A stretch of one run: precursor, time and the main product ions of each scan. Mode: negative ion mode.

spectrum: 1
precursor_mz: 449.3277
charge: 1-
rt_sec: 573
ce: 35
masses: [449.3264, 264.9883, 305.0011, 284.9949, 302.9857, 340.9824, 240.9888, 92.9952, 170.9869, 216.9888, 265.0079, 228.9884, 178.9921, 256.9833]
heights: [1000, 101, 85, 81, 56, 52, 45, 43, 41, 41, 38, 38, 38, 37]

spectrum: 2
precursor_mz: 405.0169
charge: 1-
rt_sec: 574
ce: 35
masses: [240.9884, 260.9945, 281.0005, 278.9852, 276.9887, 301.0075, 324.9899, 92.9952, 116.9954, 304.9834, 204.9887, 236.9958, 256.9831, 68.9954]
heights: [1000, 747, 417, 202, 172, 155, 138, 134, 127, 125, 115, 113, 111, 108]

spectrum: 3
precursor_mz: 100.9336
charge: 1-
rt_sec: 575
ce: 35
masses: [100.9331, 83.9304, 57.0341, 41.0029, 55.9363]
heights: [1000, 716, 83, 44, 20]

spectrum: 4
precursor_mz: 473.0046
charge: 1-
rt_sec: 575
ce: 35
masses: [96.9595, 328.9815, 170.9867, 92.9953, 112.9849, 146.9868, 306.9796, 240.9896, 264.9889, 228.9889, 98.9553, 192.9886, 174.9554, 278.9854]
heights: [1000, 485, 450, 388, 387, 352, 327, 313, 305, 277, 275, 271, 269, 269]

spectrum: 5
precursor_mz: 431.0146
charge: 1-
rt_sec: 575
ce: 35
masses: [246.9980, 180.9887, 267.0042, 152.9954, 228.9889, 222.9980, 266.9870, 92.9952, 302.9856, 218.9861, 330.9804, 68.9954, 243.0040, 238.9927]
heights: [1000, 988, 890, 798, 771, 760, 711, 710, 651, 630, 578, 574, 570, 567]

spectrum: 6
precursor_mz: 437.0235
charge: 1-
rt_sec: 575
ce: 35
masses: [252.9884, 272.9944, 293.0011, 290.9851, 112.9849, 288.9889, 152.9954, 68.9952, 240.9887, 328.9821, 222.9979, 92.9952, 108.9901, 216.9883]
heights: [1000, 961, 510, 461, 264, 257, 235, 221, 211, 208, 198, 190, 189, 189]

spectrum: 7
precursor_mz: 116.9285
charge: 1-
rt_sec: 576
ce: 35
masses: [99.9252, 116.9279, 73.0290, 100.9253]
heights: [1000, 582, 17, 11]

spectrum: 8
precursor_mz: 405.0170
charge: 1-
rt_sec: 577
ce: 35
masses: [240.9890, 260.9951, 281.0013, 278.9854, 112.9851, 276.9889, 304.9839, 228.9889, 324.9911, 116.9283, 301.0080, 231.0047, 92.9953, 190.9920]
heights: [1000, 661, 426, 133, 105, 101, 99, 97, 91, 84, 79, 78, 71, 71]

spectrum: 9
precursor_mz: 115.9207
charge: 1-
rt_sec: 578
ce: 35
masses: [99.9252, 115.9201, 83.9303, 41.9981, 74.0244, 55.9025]
heights: [1000, 508, 38, 31, 17, 11]

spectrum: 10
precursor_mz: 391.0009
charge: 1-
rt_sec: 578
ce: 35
masses: [266.9850, 216.9883, 286.9915, 174.9553, 146.9606, 304.9817, 302.9845, 255.8375, 229.8586, 330.9796, 228.8612, 92.9952, 116.9951, 146.9869]
heights: [1000, 435, 294, 209, 207, 200, 173, 173, 160, 158, 150, 149, 147, 142]

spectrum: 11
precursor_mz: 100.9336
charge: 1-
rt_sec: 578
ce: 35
masses: [100.9330, 83.9304, 57.0341, 41.0029, 95.8565]
heights: [1000, 689, 78, 41, 20]

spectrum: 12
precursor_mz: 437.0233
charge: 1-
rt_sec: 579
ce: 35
masses: [272.9944, 252.9884, 293.0008, 290.9855, 313.0073, 112.9848, 356.9768, 152.9957, 316.9836, 240.9886, 92.9953, 376.9816, 108.9903, 336.9897]
heights: [1000, 909, 638, 343, 328, 209, 188, 188, 187, 187, 183, 176, 172, 172]

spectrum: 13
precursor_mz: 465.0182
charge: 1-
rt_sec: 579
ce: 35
masses: [300.9895, 252.9884, 280.9830, 320.9957, 272.9946, 281.0198, 112.9849, 102.9329, 78.9586, 290.9856, 108.9900, 261.0133, 228.9885, 204.9893]
heights: [1000, 729, 668, 657, 653, 438, 434, 405, 394, 343, 341, 341, 330, 325]

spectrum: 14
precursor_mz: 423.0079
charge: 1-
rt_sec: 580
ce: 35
masses: [278.9851, 298.9915, 266.9849, 316.9814, 174.8630, 228.9884, 318.9980, 92.9953, 116.9952, 112.9851, 274.9923, 314.9852, 192.9885, 256.9836]
heights: [1000, 542, 304, 222, 210, 206, 205, 198, 198, 185, 183, 181, 177, 172]

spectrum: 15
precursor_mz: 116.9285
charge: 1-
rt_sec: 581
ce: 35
masses: [99.9252, 116.9279, 73.0290]
heights: [1000, 588, 17]

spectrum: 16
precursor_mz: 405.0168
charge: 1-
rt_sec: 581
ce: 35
masses: [240.9884, 260.9944, 281.0006, 68.9953, 278.9848, 276.9879, 204.9885, 324.9897, 112.9851, 228.9890, 108.9901, 296.9960, 304.9845, 116.9281]
heights: [1000, 763, 489, 110, 105, 100, 95, 92, 85, 81, 81, 77, 77, 76]

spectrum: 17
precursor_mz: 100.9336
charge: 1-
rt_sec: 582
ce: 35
masses: [100.9330, 83.9304, 57.0341, 41.0029, 43.9393, 96.0037]
heights: [1000, 720, 69, 30, 21, 21]

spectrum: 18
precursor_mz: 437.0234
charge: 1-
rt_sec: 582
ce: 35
masses: [272.9944, 252.9883, 293.0011, 290.9853, 313.0079, 92.9952, 266.9850, 288.9891, 204.9883, 112.9849, 308.9943, 336.9899, 216.9884, 108.9901]
heights: [1000, 839, 607, 257, 256, 199, 196, 193, 183, 173, 161, 159, 149, 139]

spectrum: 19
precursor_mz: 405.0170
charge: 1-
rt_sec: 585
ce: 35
masses: [240.9884, 260.9944, 281.0006, 276.9882, 301.0077, 324.9895, 256.9832, 278.9855, 116.9950, 228.9886, 116.9279, 92.9953, 112.9850, 204.9892]
heights: [1000, 728, 376, 108, 107, 97, 87, 84, 83, 81, 72, 71, 64, 63]

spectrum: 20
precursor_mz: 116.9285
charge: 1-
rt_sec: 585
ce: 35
masses: [99.9252, 116.9279, 73.0290, 100.9253]
heights: [1000, 584, 16, 12]

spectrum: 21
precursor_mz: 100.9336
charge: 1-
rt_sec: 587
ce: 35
masses: [100.9330, 83.9304, 57.0341, 41.0029]
heights: [1000, 619, 61, 25]

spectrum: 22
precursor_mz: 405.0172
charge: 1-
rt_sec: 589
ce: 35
masses: [240.9889, 260.9951, 281.0013, 301.0081, 276.9893, 324.9906, 68.9953, 238.9927, 278.9869, 116.9280, 216.9892, 112.9852, 204.9890, 92.9953]
heights: [1000, 714, 470, 126, 110, 109, 91, 84, 79, 71, 67, 67, 66, 65]

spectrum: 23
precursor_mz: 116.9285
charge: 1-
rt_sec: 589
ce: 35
masses: [99.9252, 116.9279, 73.0290, 100.9253]
heights: [1000, 604, 15, 10]

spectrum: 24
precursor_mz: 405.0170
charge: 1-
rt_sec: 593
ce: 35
masses: [240.9884, 260.9944, 281.0006, 301.0072, 276.9883, 231.0042, 204.9886, 92.9953, 278.9856, 112.9851, 324.9919, 304.9829, 68.9954, 116.9279]
heights: [1000, 704, 598, 141, 115, 112, 92, 89, 86, 78, 74, 70, 68, 68]

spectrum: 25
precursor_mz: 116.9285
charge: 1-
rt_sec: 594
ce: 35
masses: [99.9252, 116.9279, 73.0290, 100.9252]
heights: [1000, 579, 16, 12]

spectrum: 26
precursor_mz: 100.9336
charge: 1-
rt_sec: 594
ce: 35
masses: [100.9330, 83.9304, 57.0341, 59.9231]
heights: [1000, 666, 62, 16]

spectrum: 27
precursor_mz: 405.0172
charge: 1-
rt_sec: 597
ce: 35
masses: [240.9888, 260.9951, 281.0013, 92.9952, 301.0075, 68.9954, 112.9851, 228.9892, 276.9887, 216.9894, 254.9867, 296.9958, 116.9954, 204.9896]
heights: [1000, 746, 407, 112, 106, 80, 78, 77, 71, 71, 67, 66, 62, 51]

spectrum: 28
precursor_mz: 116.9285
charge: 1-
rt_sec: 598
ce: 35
masses: [99.9252, 116.9278, 73.0290, 100.9253]
heights: [1000, 543, 21, 14]

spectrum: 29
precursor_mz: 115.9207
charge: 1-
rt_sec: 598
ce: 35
masses: [99.9252, 115.9201, 83.9303, 41.9981, 98.0242]
heights: [1000, 581, 44, 20, 11]

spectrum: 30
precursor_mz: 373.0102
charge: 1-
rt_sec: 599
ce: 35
masses: [228.9888, 248.9950, 269.0014, 83.9304, 178.9919, 84.9305, 59.0134, 198.9981, 312.9904, 92.9954, 266.9857, 68.9954, 216.9888, 289.0084]
heights: [1000, 696, 263, 221, 125, 87, 74, 72, 58, 58, 57, 57, 51, 49]

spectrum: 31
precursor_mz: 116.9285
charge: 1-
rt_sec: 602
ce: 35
masses: [99.9252, 116.9279, 73.0290, 100.9253]
heights: [1000, 588, 18, 14]

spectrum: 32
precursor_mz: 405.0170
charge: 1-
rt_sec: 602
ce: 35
masses: [240.9890, 260.9951, 281.0014, 301.0079, 112.9851, 231.0046, 92.9954, 254.9855, 304.9846, 238.9933, 276.9889, 278.9874, 116.9952, 190.9921]
heights: [1000, 660, 474, 98, 79, 75, 73, 68, 62, 57, 56, 56, 53, 52]

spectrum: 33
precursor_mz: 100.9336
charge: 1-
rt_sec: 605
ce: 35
masses: [100.9330, 83.9303, 57.0341, 41.0029, 68.9360, 64.9955]
heights: [1000, 632, 60, 23, 14, 14]

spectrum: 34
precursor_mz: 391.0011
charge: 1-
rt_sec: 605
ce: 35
masses: [266.9849, 216.9883, 255.8377, 286.9912, 228.8608, 229.8586, 239.8546, 116.9951, 210.8502, 153.9130, 255.8499, 169.9079, 254.8400, 227.8439]
heights: [1000, 454, 378, 348, 280, 255, 150, 149, 149, 127, 111, 108, 94, 92]

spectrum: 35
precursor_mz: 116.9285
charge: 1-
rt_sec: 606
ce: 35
masses: [99.9252, 116.9279, 73.0290, 100.9253]
heights: [1000, 540, 17, 13]

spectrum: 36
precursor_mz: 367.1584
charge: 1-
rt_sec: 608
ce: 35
masses: [96.9595, 367.1575]
heights: [1000, 133]

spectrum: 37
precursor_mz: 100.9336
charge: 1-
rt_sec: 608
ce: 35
masses: [100.9330, 83.9304, 57.0341, 41.0029, 97.9916, 72.9434]
heights: [1000, 580, 61, 24, 17, 14]

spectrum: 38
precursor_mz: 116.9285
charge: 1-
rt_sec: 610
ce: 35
masses: [99.9252, 116.9279, 73.0291, 100.9254]
heights: [1000, 583, 20, 16]

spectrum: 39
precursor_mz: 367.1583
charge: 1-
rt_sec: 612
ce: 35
masses: [96.9595, 367.1575]
heights: [1000, 138]

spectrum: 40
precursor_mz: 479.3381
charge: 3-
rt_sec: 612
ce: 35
masses: [433.3308, 434.3345, 479.3363, 282.2509, 255.2321, 294.9990, 315.0055, 281.2474, 335.0118, 254.2198]
heights: [1000, 99, 63, 39, 18, 18, 18, 15, 10, 10]

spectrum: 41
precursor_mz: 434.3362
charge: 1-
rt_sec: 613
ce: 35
masses: [434.3348, 96.9595, 367.1570, 290.9855, 152.9955, 112.9848, 240.9879, 222.9988, 310.9919, 216.9883, 270.9986, 173.0023, 250.9943, 166.9924]
heights: [1000, 82, 37, 29, 26, 21, 20, 20, 15, 15, 14, 13, 13, 13]

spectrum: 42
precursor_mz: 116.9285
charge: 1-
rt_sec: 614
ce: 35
masses: [99.9252, 116.9279, 73.0290, 100.9254]
heights: [1000, 563, 17, 17]

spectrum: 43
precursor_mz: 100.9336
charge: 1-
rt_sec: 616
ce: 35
masses: [100.9330, 83.9304, 57.0341, 67.9869, 41.0029, 82.0732]
heights: [1000, 670, 70, 19, 16, 16]

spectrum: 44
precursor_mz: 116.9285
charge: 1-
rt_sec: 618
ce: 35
masses: [99.9252, 116.9279, 73.0290, 100.9253]
heights: [1000, 597, 24, 20]

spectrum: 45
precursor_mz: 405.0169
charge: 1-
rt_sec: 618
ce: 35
masses: [240.9884, 260.9944, 281.0005, 112.9849, 301.0068, 204.9886, 254.9864, 324.9899, 92.9952, 216.9893, 68.9956, 116.9955, 231.0042, 190.9918]
heights: [1000, 828, 564, 115, 97, 93, 88, 83, 76, 64, 64, 63, 62, 62]

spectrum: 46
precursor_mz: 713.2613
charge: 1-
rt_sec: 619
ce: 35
masses: [147.9205, 102.9329, 149.9361, 103.9308, 78.9586, 146.9226, 193.9258, 119.9256, 224.0685, 168.0423, 192.9280, 93.9465, 91.9308, 130.9389]
heights: [1000, 573, 489, 479, 350, 304, 242, 166, 164, 149, 119, 80, 72, 71]

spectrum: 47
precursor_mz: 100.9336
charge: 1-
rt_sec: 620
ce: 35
masses: [100.9331, 83.9304, 57.0342, 41.0029, 57.0358, 54.9863, 60.8906, 72.0417]
heights: [1000, 646, 68, 21, 19, 16, 15, 14]

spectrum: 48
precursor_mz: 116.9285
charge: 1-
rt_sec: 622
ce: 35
masses: [99.9252, 116.9279, 73.0290, 100.9253]
heights: [1000, 600, 23, 20]

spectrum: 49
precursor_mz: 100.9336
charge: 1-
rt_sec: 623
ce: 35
masses: [100.9330, 83.9303, 57.0341, 41.0029, 57.0356, 65.0495]
heights: [1000, 699, 50, 21, 13, 13]

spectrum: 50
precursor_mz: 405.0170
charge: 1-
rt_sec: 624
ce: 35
masses: [240.9890, 260.9951, 281.0014, 301.0080, 254.9859, 68.9954, 112.9852, 276.9893, 256.9833, 231.0045, 204.9888, 252.9888, 92.9954, 238.9933]
heights: [1000, 746, 510, 137, 98, 82, 79, 76, 76, 75, 64, 62, 52, 51]

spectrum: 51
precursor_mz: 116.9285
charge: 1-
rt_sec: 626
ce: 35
masses: [99.9252, 116.9279, 73.0290, 100.9253]
heights: [1000, 570, 25, 22]

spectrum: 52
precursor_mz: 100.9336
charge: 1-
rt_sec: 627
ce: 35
masses: [100.9330, 83.9304, 57.0341, 41.0028, 92.9109, 57.0357, 92.9005]
heights: [1000, 649, 47, 24, 16, 13, 11]

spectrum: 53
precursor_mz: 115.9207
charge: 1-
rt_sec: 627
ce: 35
masses: [99.9252, 115.9200, 83.9303, 41.9981]
heights: [1000, 538, 33, 13]

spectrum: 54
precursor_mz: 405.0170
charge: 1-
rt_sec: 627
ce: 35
masses: [240.9888, 260.9950, 281.0010, 301.0081, 68.9953, 112.9850, 254.9855, 204.9891, 231.0044, 190.9920, 278.9855, 92.9953, 304.9854, 216.9886]
heights: [1000, 832, 449, 144, 90, 84, 80, 76, 67, 58, 57, 57, 55, 55]

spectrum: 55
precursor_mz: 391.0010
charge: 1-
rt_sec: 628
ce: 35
masses: [266.9849, 216.9883, 255.8376, 286.9912, 229.8586, 228.8609, 239.8544, 153.9130, 116.9952, 227.8432, 210.8504, 169.9082, 68.9953, 92.9952]
heights: [1000, 517, 469, 333, 268, 229, 198, 186, 161, 108, 104, 104, 103, 100]

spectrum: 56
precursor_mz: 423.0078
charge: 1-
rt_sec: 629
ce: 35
masses: [278.9850, 298.9913, 248.9946, 318.9969, 228.9885, 276.9886, 234.9978, 146.9865, 112.9849, 342.9814, 68.9953, 154.9919, 170.9870, 116.9955]
heights: [1000, 542, 144, 134, 130, 104, 103, 101, 96, 92, 77, 77, 77, 76]

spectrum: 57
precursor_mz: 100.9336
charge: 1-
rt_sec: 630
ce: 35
masses: [100.9330, 83.9303, 57.0342, 70.9590, 64.9295, 50.9114]
heights: [1000, 757, 45, 13, 11, 10]

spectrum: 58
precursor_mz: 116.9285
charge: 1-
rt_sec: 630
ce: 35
masses: [99.9252, 116.9279, 73.0290, 100.9253]
heights: [1000, 613, 25, 23]

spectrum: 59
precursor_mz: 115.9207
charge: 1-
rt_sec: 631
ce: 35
masses: [99.9252, 115.9201, 83.9304, 41.9981]
heights: [1000, 495, 34, 13]

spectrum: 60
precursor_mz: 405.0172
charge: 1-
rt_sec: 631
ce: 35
masses: [240.9889, 260.9951, 281.0012, 301.0081, 254.9859, 92.9953, 204.9890, 112.9851, 231.0043, 276.9896, 154.9923, 210.9983, 228.9893, 324.9911]
heights: [1000, 741, 416, 129, 111, 85, 84, 77, 75, 68, 63, 59, 58, 56]

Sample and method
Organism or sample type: Homo sapiens
Mass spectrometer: Thermo Orbitrap Fusion Lumos Tribrid
Material: bone marrow serum
Clinical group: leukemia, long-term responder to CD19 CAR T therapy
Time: day 28 after CAR T infusion
Treatment: CD19 CAR T cell therapy
Method: reversed-phase negative
Sample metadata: sample source: Bone marrow serum
Project: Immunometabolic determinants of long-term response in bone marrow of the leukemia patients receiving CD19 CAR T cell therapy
